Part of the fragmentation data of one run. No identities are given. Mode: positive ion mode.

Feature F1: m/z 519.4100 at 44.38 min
{"productMz": [503.2589, 502.4420, 501.5981, 484.4840, 475.3969, 474.3422, 473.4886, 466.2941, 463.4320, 461.5561, 460.1969, 459.3446, 456.3124, 445.4289, 443.5069, 438.1718, 437.3134, 431.3310, 419.2496, 418.0955, 417.3613, 399.3991, 389.4220, 385.2457, 379.3765, 360.4114, 339.3548, 325.1990, 281.1071, 280.2310, 268.1050, 267.1451, 253.0992, 235.1924, 194.9987, 193.1499],
 "intensity": [215, 228, 999, 39, 40, 813, 194, 43, 52, 146, 38, 125, 224, 83, 51, 48, 41, 51, 48, 50, 40, 90, 68, 53, 53, 39, 43, 40, 101, 53, 54, 53, 67, 42, 54, 38]}

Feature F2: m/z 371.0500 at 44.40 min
{"productMz": [355.0517, 354.1273, 353.0849, 352.2623, 329.9174, 328.9792, 326.1848, 325.2111, 314.2330, 312.9432, 310.8953, 307.2624, 294.9472, 287.0009, 269.0106, 268.2948, 259.0945, 252.8705, 241.0669, 237.1212, 222.2588, 203.0504, 194.9727, 161.1198, 146.9680, 128.9414, 111.0247],
 "intensity": [274, 30, 286, 50, 22, 999, 16, 36, 12, 26, 95, 12, 127, 24, 33, 43, 299, 17, 119, 24, 13, 15, 248, 18, 95, 115, 24]}

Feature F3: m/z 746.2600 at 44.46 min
{"productMz": [729.5840, 728.6248, 727.6958, 689.5388, 686.6285, 683.2568, 682.4783, 669.0969, 667.7588, 653.3270, 652.3683, 605.6412, 575.5862, 573.5538, 562.7061, 551.9931, 521.1896, 447.2580, 446.1303, 445.0972, 431.0950, 430.1239, 429.1038, 373.1682, 372.1380, 371.0653, 357.1342, 356.1401, 355.1011, 343.0524, 297.1177, 283.0432, 282.1392, 281.2028, 195.0094, 184.0145],
 "intensity": [150, 310, 75, 42, 157, 553, 68, 472, 41, 104, 44, 46, 676, 65, 54, 65, 60, 377, 104, 126, 999, 241, 424, 170, 98, 158, 211, 132, 180, 50, 72, 62, 61, 65, 114, 744]}

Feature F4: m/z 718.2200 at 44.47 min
{"productMz": [700.6639, 699.7330, 683.3081, 681.9764, 669.2423, 668.0184, 660.5671, 655.5621, 653.2668, 620.6128, 616.2999, 577.5786, 521.2274, 478.3354, 447.1148, 446.1808, 445.1326, 431.2189, 430.1467, 429.1982, 418.9998, 373.1006, 372.1469, 371.1624, 357.1286, 356.0347, 355.0835, 343.2425, 299.1628, 297.9350, 297.1520, 283.1428, 282.0853, 281.1288, 223.0277, 184.0835],
 "intensity": [162, 56, 693, 92, 999, 98, 35, 78, 194, 93, 35, 57, 77, 30, 376, 110, 168, 813, 369, 397, 30, 158, 103, 78, 152, 71, 110, 58, 37, 32, 74, 68, 41, 72, 33, 386]}

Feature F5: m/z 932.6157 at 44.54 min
{"productMz": [909.5314, 893.0289, 736.2390, 638.7349, 624.0695, 590.3102, 559.3266, 476.2941, 452.0278, 441.8759, 312.7400, 304.9996, 287.9920, 286.9890, 270.9605, 225.8484, 184.0712, 121.9474, 115.0854, 94.0324],
 "intensity": [17, 15, 14, 14, 13, 12, 15, 13, 15, 16, 15, 41, 123, 999, 14, 13, 20, 15, 12, 13]}

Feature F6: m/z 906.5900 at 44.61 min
{"productMz": [889.5676, 888.7023, 874.7887, 871.7002, 870.7238, 863.7739, 861.5897, 848.6398, 846.5754, 844.5435, 843.7740, 832.4323, 830.6929, 825.7843, 819.5532, 795.1572, 794.0992, 783.7885, 773.7870, 762.6061, 739.5610, 651.3268, 647.6321, 646.6959, 625.6528, 623.2535, 609.5343, 608.4990, 601.6025, 591.5688, 585.6426, 577.5123, 429.1165, 355.1068, 341.1732, 286.9939],
 "intensity": [190, 728, 86, 72, 122, 77, 225, 833, 310, 66, 297, 178, 106, 121, 95, 92, 97, 137, 73, 65, 76, 164, 119, 124, 89, 86, 117, 83, 343, 116, 119, 77, 999, 327, 262, 136]}

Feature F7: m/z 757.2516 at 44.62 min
{"productMz": [752.2588, 581.1012, 574.4842, 573.4830, 552.5025, 551.5012, 483.7975, 425.9250, 402.0723, 396.4762, 366.6505, 186.0773, 185.0761, 184.0724, 146.9811, 124.9993],
 "intensity": [17, 18, 40, 77, 32, 67, 17, 16, 18, 18, 16, 47, 165, 999, 243, 35]}

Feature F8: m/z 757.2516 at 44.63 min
{"productMz": [742.8749, 740.7037, 739.7321, 738.8134, 721.6410, 714.1737, 712.6920, 701.3081, 699.6517, 698.6613, 697.5560, 681.6989, 666.5950, 659.6213, 658.7073, 635.4266, 631.7092, 625.5629, 617.0110, 615.6539, 611.3644, 574.6501, 573.6766, 572.2079, 564.4732, 551.5018, 545.5664, 541.3434, 538.2941, 500.4658, 483.4138, 441.3595, 305.2079, 185.9998, 185.0237, 184.0260],
 "intensity": [20, 21, 99, 111, 20, 28, 34, 70, 63, 740, 999, 19, 16, 24, 21, 30, 16, 15, 26, 22, 19, 67, 108, 28, 20, 24, 19, 42, 17, 29, 20, 31, 16, 49, 129, 491]}

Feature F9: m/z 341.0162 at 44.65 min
{"productMz": [327.1469, 326.0109, 324.9670, 324.2126, 323.1997, 322.3830, 305.2771, 304.2301, 299.1859, 296.1504, 295.2414, 285.2514, 284.2512, 283.1892, 282.2076, 281.2551, 278.2794, 267.2775, 266.2419, 265.2011, 263.2539, 259.0597, 253.1270, 239.2423, 209.0963, 197.1450, 179.0900, 165.1717, 151.1835, 145.0663, 137.0614, 135.0778, 125.1569, 123.0805, 97.0612, 81.1149],
 "intensity": [30, 160, 999, 32, 400, 261, 61, 29, 145, 66, 170, 327, 56, 27, 32, 198, 37, 254, 32, 46, 57, 33, 38, 51, 32, 41, 33, 56, 44, 34, 56, 34, 55, 85, 103, 74]}

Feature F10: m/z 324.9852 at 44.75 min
{"productMz": [308.3086, 307.2456, 306.3066, 295.3222, 293.1538, 292.1754, 289.2899, 283.0663, 280.1827, 279.2086, 269.2647, 267.2185, 266.1329, 265.2137, 264.2992, 251.3029, 250.1892, 243.2206, 242.2426, 241.2881, 237.1605, 227.2125, 225.9770, 225.1478, 205.8712, 205.1428, 195.2249, 181.1069, 169.1815, 165.1580, 163.1523, 153.0749, 139.1320, 123.0925, 110.0909, 105.0238],
 "intensity": [117, 999, 232, 31, 56, 44, 219, 67, 41, 135, 33, 63, 21, 166, 26, 26, 21, 44, 29, 34, 21, 39, 44, 69, 20, 37, 31, 36, 24, 72, 21, 57, 23, 28, 20, 28]}

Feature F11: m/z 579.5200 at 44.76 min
{"productMz": [561.5197, 534.8941, 533.9793, 523.5508, 521.2961, 519.6797, 505.5856, 504.6562, 323.3739, 322.3117, 321.3904, 295.2826, 285.3202, 267.2510, 266.2639, 265.2314, 249.3054, 248.2205, 247.2688, 241.2914, 240.2133, 239.1565, 238.2290, 223.2733, 221.2352, 179.2113, 166.1924, 165.1699, 151.0721, 139.1735, 138.1552, 137.1316, 136.1406, 135.1595, 124.1052, 123.1211],
 "intensity": [290, 62, 213, 53, 82, 94, 213, 94, 155, 146, 137, 46, 46, 349, 999, 568, 88, 167, 152, 151, 393, 393, 47, 51, 45, 43, 64, 73, 81, 46, 51, 90, 64, 136, 58, 51]}

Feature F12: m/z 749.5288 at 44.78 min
{"productMz": [732.5538, 731.5636, 705.7207, 704.5905, 703.6021, 692.9241, 691.6594, 690.6266, 689.3632, 686.4816, 672.1212, 651.6697, 650.5441, 644.5729, 624.7255, 623.5486, 608.6128, 606.6172, 605.6613, 603.3545, 601.8783, 577.6332, 571.3335, 564.6669, 497.4520, 496.5999, 491.3680, 450.0783, 433.2854, 432.1184, 390.2219, 387.4528, 373.3753, 365.3557, 185.0463, 184.0469],
 "intensity": [64, 608, 56, 110, 71, 56, 94, 156, 126, 185, 114, 70, 73, 67, 75, 999, 80, 94, 54, 59, 52, 203, 49, 248, 123, 70, 65, 68, 95, 59, 59, 62, 81, 148, 63, 566]}

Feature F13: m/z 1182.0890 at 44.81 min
{"productMz": [1166.2068, 1165.1027, 1164.0225, 1139.1797, 1137.5653, 1123.8773, 1121.7286, 1111.0463, 1082.1550, 1069.8262, 1061.8361, 1040.8152, 1027.5306, 953.5354, 903.5930, 881.7054, 863.6074, 789.6880, 771.4402, 717.6234, 707.0534, 702.6796, 701.7754, 701.0929, 673.1510, 639.5119, 629.7838, 619.1939, 605.2736, 601.9021, 601.0688, 580.9236, 573.9584, 573.1476, 449.3551],
 "intensity": [21, 897, 141, 12, 20, 12, 14, 11, 13, 10, 12, 32, 15, 21, 15, 11, 11, 14, 14, 12, 18, 12, 75, 999, 382, 12, 15, 11, 15, 16, 618, 11, 24, 190, 10]}

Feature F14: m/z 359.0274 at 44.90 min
{"productMz": [342.2149, 341.2609, 340.3364, 331.3318, 327.2226, 324.2881, 321.0528, 317.0659, 315.1620, 314.2055, 313.2689, 303.2831, 299.1578, 296.2761, 295.2220, 291.2031, 271.1039, 254.2056, 247.2711, 246.1615, 245.1446, 242.0938, 239.2856, 238.0625, 237.1929, 219.1399, 197.1946, 180.9966, 178.9170, 177.1685, 171.0630, 157.1591, 137.1111, 127.0220, 121.1433, 99.1222],
 "intensity": [482, 999, 316, 51, 55, 72, 53, 282, 280, 952, 378, 93, 140, 288, 158, 58, 74, 72, 74, 73, 67, 60, 50, 75, 45, 79, 78, 51, 52, 133, 92, 61, 46, 74, 51, 49]}

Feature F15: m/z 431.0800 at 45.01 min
{"productMz": [431.0854, 361.0246, 360.0277, 359.0272, 344.9928, 343.0143, 342.0172, 341.0163, 326.9833, 227.0391, 226.0421, 225.0419, 210.9490, 208.9520, 169.0511, 168.0540, 167.0547, 151.0411, 150.0431, 149.0442, 147.0650, 98.9839],
 "intensity": [231, 999, 255, 210, 21, 616, 156, 120, 32, 26, 10, 42, 20, 58, 19, 12, 62, 94, 42, 289, 19, 146]}

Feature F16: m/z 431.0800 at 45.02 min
{"productMz": [360.9843, 359.9904, 343.9065, 343.0352, 342.0475, 341.0493, 321.0295, 318.9112],
 "intensity": [36, 12, 27, 999, 310, 210, 46, 22]}

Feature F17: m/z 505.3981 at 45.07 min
{"productMz": [496.9935, 488.3593, 487.4883, 486.4532, 473.2096, 470.9400, 463.3170, 461.4555, 460.4218, 459.7640, 447.2133, 445.7339, 444.7337, 424.3401, 417.1291, 405.4684, 402.3403, 374.4200, 365.2975, 345.1837, 333.1630, 308.2665, 291.3295, 283.1288, 279.3296, 275.3329, 274.0902, 231.2186, 209.0912, 191.0998, 165.1098, 155.0105, 151.1529, 141.1365, 139.1750, 131.0240],
 "intensity": [78, 407, 999, 45, 73, 61, 146, 55, 632, 333, 336, 214, 70, 116, 61, 57, 49, 46, 82, 52, 86, 50, 97, 76, 58, 45, 49, 84, 48, 99, 87, 86, 54, 62, 50, 50]}

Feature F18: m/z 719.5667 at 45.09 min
{"productMz": [702.6262, 701.8998, 675.5934, 657.6761, 577.5917, 185.0045, 184.0003],
 "intensity": [256, 13, 13, 12, 11, 169, 999]}

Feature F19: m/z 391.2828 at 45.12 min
{"productMz": [374.1768, 373.3678, 333.3320, 289.2494, 279.7346, 279.0717, 261.0108, 233.1042, 166.9702, 148.9264, 113.0862, 109.1219],
 "intensity": [13, 64, 14, 11, 33, 999, 224, 20, 215, 937, 283, 12]}

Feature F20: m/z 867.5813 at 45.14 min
{"productMz": [850.5214, 849.6902, 832.6886, 831.7148, 826.9226, 823.3250, 809.5579, 807.6082, 793.4729, 782.5428, 780.7024, 757.5430, 756.7460, 727.7035, 682.7091, 681.7150, 630.6567, 627.3885, 623.4915, 607.5320, 604.6144, 597.5333, 594.6681, 585.7648, 575.6367, 569.4778, 563.4379, 561.6700, 558.6041, 529.3163, 497.5699, 491.5621, 484.6682, 483.3863, 447.3498, 288.9314],
 "intensity": [163, 757, 103, 187, 75, 89, 261, 189, 134, 191, 89, 134, 86, 155, 999, 104, 112, 133, 90, 426, 483, 81, 105, 80, 99, 83, 92, 134, 75, 71, 77, 91, 91, 157, 83, 78]}

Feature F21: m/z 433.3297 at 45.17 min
{"productMz": [430.0570, 363.0221, 362.0259, 361.0250, 345.0122, 344.0150, 343.0137, 328.9796, 326.9811, 310.3051, 239.0007, 218.7492, 210.9493, 208.9521, 172.9776, 169.0527, 157.1960, 151.0407, 150.8644, 150.0433, 149.1322, 149.0441, 149.0226, 123.1167, 120.8831, 109.1014, 107.0853, 104.9910, 98.9838],
 "intensity": [12, 224, 63, 91, 142, 41, 63, 20, 21, 14, 27, 13, 143, 99, 12, 15, 13, 80, 10, 17, 11, 61, 449, 16, 12, 18, 11, 15, 999]}

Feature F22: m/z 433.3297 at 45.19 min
{"productMz": [416.2364, 415.4167, 414.3781, 397.4095, 388.3392, 375.4128, 363.0218, 359.3500, 352.2907, 345.9378, 345.0138, 344.0001, 343.0453, 342.0532, 334.0127, 323.9657, 322.9799, 321.8840, 320.9072, 318.9333, 307.1476, 293.2227, 289.1530, 275.0852, 273.9662, 269.0344, 239.1072, 235.1795, 210.9606, 209.0614, 148.9566, 141.0650, 127.0613, 99.0945, 85.1103, 83.1190],
 "intensity": [42, 128, 20, 18, 24, 23, 18, 16, 20, 29, 337, 141, 184, 14, 14, 13, 210, 23, 332, 66, 308, 319, 985, 999, 70, 37, 19, 13, 47, 26, 207, 713, 571, 149, 328, 19]}

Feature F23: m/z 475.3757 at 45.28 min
{"productMz": [457.3939, 439.3774, 430.3400, 429.4185, 419.3192, 418.4986, 415.3787, 401.3012, 394.3757, 363.2663, 358.2335, 335.2511, 321.1562, 317.1364, 315.9788, 307.1298, 303.0619, 301.2729, 295.8801, 289.0498, 287.2936, 223.1643, 169.1553, 166.9866, 155.0596, 148.9355, 141.0517, 139.1461, 127.0782, 123.0681, 113.0469, 111.0802, 99.0822, 97.1152, 85.0833, 83.1010],
 "intensity": [132, 16, 26, 27, 175, 18, 21, 22, 26, 32, 22, 453, 396, 759, 33, 686, 784, 21, 17, 999, 26, 21, 426, 63, 455, 178, 769, 17, 25, 20, 295, 31, 459, 58, 351, 115]}

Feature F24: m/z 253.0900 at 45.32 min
{"productMz": [236.1547, 235.2026, 234.1914, 225.2753, 217.2378, 210.9258, 209.1490, 207.1811, 199.1522, 197.1432, 196.0334, 195.1486, 193.1291, 191.1906, 189.0110, 183.1470, 179.1529, 178.1290, 177.1406, 174.9458, 169.0657, 165.1786, 159.1342, 155.1145, 149.1488, 139.1271, 137.0877, 127.0389, 123.0463, 100.1393, 95.1240, 71.0197],
 "intensity": [129, 999, 23, 76, 272, 907, 30, 131, 27, 161, 36, 442, 177, 37, 22, 42, 32, 12, 15, 43, 110, 33, 13, 32, 21, 16, 15, 11, 23, 10, 15, 17]}

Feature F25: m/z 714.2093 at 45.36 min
{"productMz": [697.5067, 696.4485, 695.5870, 679.6879, 678.0314, 669.4957, 668.8152, 657.6005, 656.5374, 655.4952, 654.5774, 653.4396, 652.8047, 651.7354, 627.5938, 616.5103, 615.6771, 589.5878, 584.6578, 573.4858, 558.6814, 541.7512, 531.5302, 453.2731, 429.1513, 373.0122, 371.9067, 371.1085, 362.3495, 359.2529, 354.9908, 311.2405, 303.0831, 283.3087, 266.8741, 184.0297],
 "intensity": [52, 133, 77, 33, 26, 76, 41, 88, 106, 991, 126, 54, 29, 36, 34, 33, 74, 39, 53, 667, 26, 33, 308, 26, 81, 34, 52, 999, 29, 27, 701, 43, 34, 30, 66, 36]}

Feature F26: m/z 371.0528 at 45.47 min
{"productMz": [356.1788, 355.1065, 354.3066, 353.1289, 352.2846, 335.3003, 330.1557, 329.0077, 326.3412, 325.2229, 315.2922, 314.3339, 313.1501, 310.9557, 309.3616, 308.2530, 307.2370, 294.9889, 286.9944, 269.1095, 267.1500, 260.2137, 259.1546, 253.0371, 241.1894, 237.0741, 221.2408, 203.1533, 194.9966, 160.9670, 147.0551, 129.0808, 111.0217],
 "intensity": [25, 530, 40, 253, 26, 11, 24, 999, 24, 47, 15, 23, 27, 94, 14, 13, 26, 100, 45, 16, 19, 11, 391, 15, 119, 16, 10, 20, 236, 28, 82, 133, 28]}

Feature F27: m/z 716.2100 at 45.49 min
{"productMz": [699.6079, 698.5428, 697.6797, 684.3727, 681.2808, 671.4163, 657.6328, 656.6050, 655.8956, 653.3756, 629.5679, 618.6423, 617.7992, 609.4295, 593.6519, 575.5930, 574.7588, 573.6174, 570.2163, 547.6136, 532.5085, 531.5291, 515.5025, 397.2678, 375.1463, 373.1104, 372.2848, 371.2454, 357.0828, 356.1103, 355.0990, 323.2611, 283.2204, 267.0161, 241.1689, 184.0346],
 "intensity": [195, 394, 233, 74, 48, 39, 214, 647, 57, 42, 43, 60, 44, 57, 51, 715, 194, 93, 48, 87, 45, 73, 42, 79, 34, 367, 95, 276, 302, 134, 178, 36, 44, 48, 43, 999]}

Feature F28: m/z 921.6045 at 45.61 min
{"productMz": [921.6061, 903.5945, 865.5433, 703.4395, 685.4293, 485.2735, 467.2632, 429.2122, 411.2014, 338.2464, 316.1277, 311.2361, 255.1733, 219.1734, 96.0805],
 "intensity": [999, 27, 21, 208, 90, 74, 734, 9, 20, 53, 9, 37, 9, 200, 14]}

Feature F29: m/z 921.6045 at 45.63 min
{"productMz": [903.7131, 865.6182, 703.4895, 685.4949, 485.3299, 468.3040, 467.3094, 411.2467, 338.2418, 310.2093, 282.1665, 219.1915],
 "intensity": [74, 45, 147, 202, 16, 23, 999, 35, 59, 11, 13, 12]}

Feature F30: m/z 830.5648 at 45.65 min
{"productMz": [813.5170, 812.7031, 811.7498, 785.7090, 771.5825, 770.6559, 767.3887, 743.6727, 729.5873, 645.6735, 635.6542, 631.6857, 586.6730, 585.6404, 550.4595, 544.5143, 526.5027, 520.3668, 502.4196, 446.3327, 385.3282, 221.9342, 183.9850],
 "intensity": [19, 107, 28, 12, 44, 38, 11, 32, 65, 105, 17, 14, 40, 12, 11, 22, 11, 12, 13, 96, 63, 31, 999]}

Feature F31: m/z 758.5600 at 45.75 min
{"productMz": [740.5381, 713.7366, 699.6129, 698.6570, 617.6378, 575.5403, 573.6578, 504.3152, 503.1378, 429.1536, 355.1231, 340.9301, 281.0176, 185.9947, 184.9987, 184.0025],
 "intensity": [37, 12, 54, 25, 15, 11, 14, 18, 90, 53, 13, 14, 106, 79, 189, 999]}

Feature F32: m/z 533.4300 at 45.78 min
{"productMz": [492.8792, 474.8690, 473.8753, 433.8665, 432.2346, 431.8509, 415.8545, 383.0965, 347.9211, 322.9128, 317.9120, 307.2608, 304.9017, 302.9116, 300.9087, 288.9077, 217.0047, 167.8643, 100.1116, 98.0565],
 "intensity": [414, 999, 35, 61, 56, 44, 155, 25, 234, 168, 67, 59, 81, 27, 86, 110, 26, 23, 64, 22]}

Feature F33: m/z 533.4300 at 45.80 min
{"productMz": [524.9081, 516.4420, 515.4719, 501.6010, 498.3971, 497.5143, 491.2931, 488.4190, 487.3348, 477.3120, 475.3912, 474.7655, 473.4568, 470.3763, 469.5549, 457.2872, 452.3567, 445.5096, 434.5008, 432.2343, 431.2603, 415.7298, 403.3129, 393.3929, 385.2840, 361.2168, 349.3650, 339.0651, 313.2325, 308.3072, 307.3358, 263.2570, 195.0231, 187.1504, 184.9598, 123.0824],
 "intensity": [169, 313, 999, 94, 63, 181, 62, 424, 59, 98, 105, 277, 290, 116, 65, 86, 60, 79, 68, 96, 63, 66, 115, 72, 110, 111, 64, 217, 60, 55, 102, 59, 54, 63, 63, 66]}

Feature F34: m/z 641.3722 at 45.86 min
{"productMz": [632.1592, 624.5038, 623.4532, 622.5876, 611.3791, 605.5176, 596.5900, 595.4183, 583.4421, 580.5383, 578.5985, 577.6136, 569.8076, 565.5743, 560.5956, 559.5150, 543.5449, 535.5228, 517.5444, 511.4729, 483.7974, 469.3753, 456.4729, 455.3883, 447.4404, 405.3729, 355.3577, 353.3397, 351.3866, 349.2662, 341.3432, 339.4151, 285.2573, 255.2271, 194.9272, 177.0864],
 "intensity": [105, 252, 557, 106, 73, 76, 173, 154, 90, 68, 290, 66, 71, 58, 206, 118, 90, 59, 56, 75, 57, 80, 199, 57, 63, 56, 218, 55, 84, 83, 74, 87, 80, 56, 999, 77]}

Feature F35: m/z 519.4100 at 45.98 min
{"productMz": [510.7509, 504.3687, 503.3902, 502.5779, 501.5740, 500.8515, 486.4640, 484.4201, 483.5434, 476.4981, 475.4427, 474.3864, 473.3185, 471.9476, 461.3456, 459.3755, 457.5197, 456.1208, 446.5410, 445.3939, 443.4105, 438.3733, 437.3838, 419.2980, 403.4210, 387.3765, 373.2153, 363.3517, 335.2634, 333.2552, 290.9286, 281.1642, 253.1917, 195.0384, 151.1738, 123.1639],
 "intensity": [35, 42, 139, 271, 999, 162, 31, 31, 46, 36, 65, 513, 91, 47, 107, 119, 70, 31, 52, 115, 104, 40, 38, 57, 53, 104, 38, 41, 31, 59, 40, 103, 39, 60, 37, 75]}

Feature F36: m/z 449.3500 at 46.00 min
{"productMz": [433.2380, 432.3484, 431.3661, 413.4128, 404.3039, 403.3789, 393.2890, 391.3687, 389.2903, 386.2952, 373.2430, 344.2843, 335.3060, 319.2421, 311.3468, 310.0636, 309.2202, 308.3310, 307.2271, 291.1429, 290.1757, 289.2517, 285.0604, 276.0851, 262.2535, 209.1945, 169.1107, 151.0574, 149.9599, 149.0766, 143.1116, 142.1199, 141.1096, 137.1472, 123.1574, 99.0512],
 "intensity": [124, 78, 463, 44, 196, 81, 35, 80, 108, 24, 18, 21, 35, 23, 27, 28, 330, 220, 44, 999, 890, 356, 28, 19, 21, 20, 26, 50, 43, 53, 140, 678, 826, 18, 21, 258]}

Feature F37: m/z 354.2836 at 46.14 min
{"productMz": [337.2651, 336.3811, 335.3954, 309.2298, 267.0597, 175.0726, 174.0831, 119.1180, 103.0827],
 "intensity": [299, 80, 13, 30, 26, 607, 13, 11, 999]}

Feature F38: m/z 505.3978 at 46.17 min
{"productMz": [497.6556, 496.5789, 489.5055, 488.6949, 487.5736, 486.5454, 469.5561, 464.0932, 463.2935, 460.4182, 459.3612, 452.4455, 447.3716, 445.4791, 443.4062, 429.4151, 427.3345, 425.4232, 417.2320, 405.2198, 369.3124, 357.0865, 351.3167, 343.2576, 341.3855, 335.1707, 282.9312, 281.1344, 265.2574, 241.0853, 235.1552, 217.1693, 181.0910, 174.2026, 169.0818, 163.2014],
 "intensity": [80, 187, 66, 330, 925, 143, 188, 72, 56, 999, 108, 49, 115, 119, 41, 118, 82, 41, 83, 47, 47, 93, 92, 69, 48, 50, 99, 60, 128, 40, 55, 59, 45, 53, 64, 43]}

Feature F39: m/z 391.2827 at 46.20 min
{"productMz": [374.2924, 373.2932, 349.2254, 331.3036, 328.1509, 279.0569, 277.7679, 260.9616, 251.1033, 233.1769, 205.1340, 166.9450, 148.9203, 113.0430],
 "intensity": [10, 76, 13, 16, 16, 999, 14, 221, 13, 14, 12, 209, 992, 358]}

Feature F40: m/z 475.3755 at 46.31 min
{"productMz": [458.4053, 457.3954, 439.3311, 430.4126, 419.2823, 417.3692, 415.2967, 412.3972, 401.2436, 394.2876, 363.2748, 339.3140, 335.1920, 331.2453, 321.2483, 320.2248, 317.1020, 314.9765, 308.1379, 307.2007, 303.7552, 303.1017, 293.2238, 289.1116, 279.2141, 275.2373, 169.0623, 167.0417, 155.0718, 148.9632, 141.0271, 127.1025, 123.0546, 113.0803, 99.0695, 85.0702],
 "intensity": [18, 156, 28, 20, 122, 39, 58, 34, 19, 13, 26, 15, 178, 14, 208, 15, 761, 20, 13, 352, 12, 699, 19, 999, 13, 12, 430, 16, 364, 130, 497, 47, 33, 250, 294, 189]}

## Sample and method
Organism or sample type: Mus musculus
Acquired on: LTQ Orbitrap Velos
Preparation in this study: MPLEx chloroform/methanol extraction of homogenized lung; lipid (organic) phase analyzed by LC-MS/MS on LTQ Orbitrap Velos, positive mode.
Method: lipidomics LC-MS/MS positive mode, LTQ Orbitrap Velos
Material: lung
Time: 1 days
Dataset: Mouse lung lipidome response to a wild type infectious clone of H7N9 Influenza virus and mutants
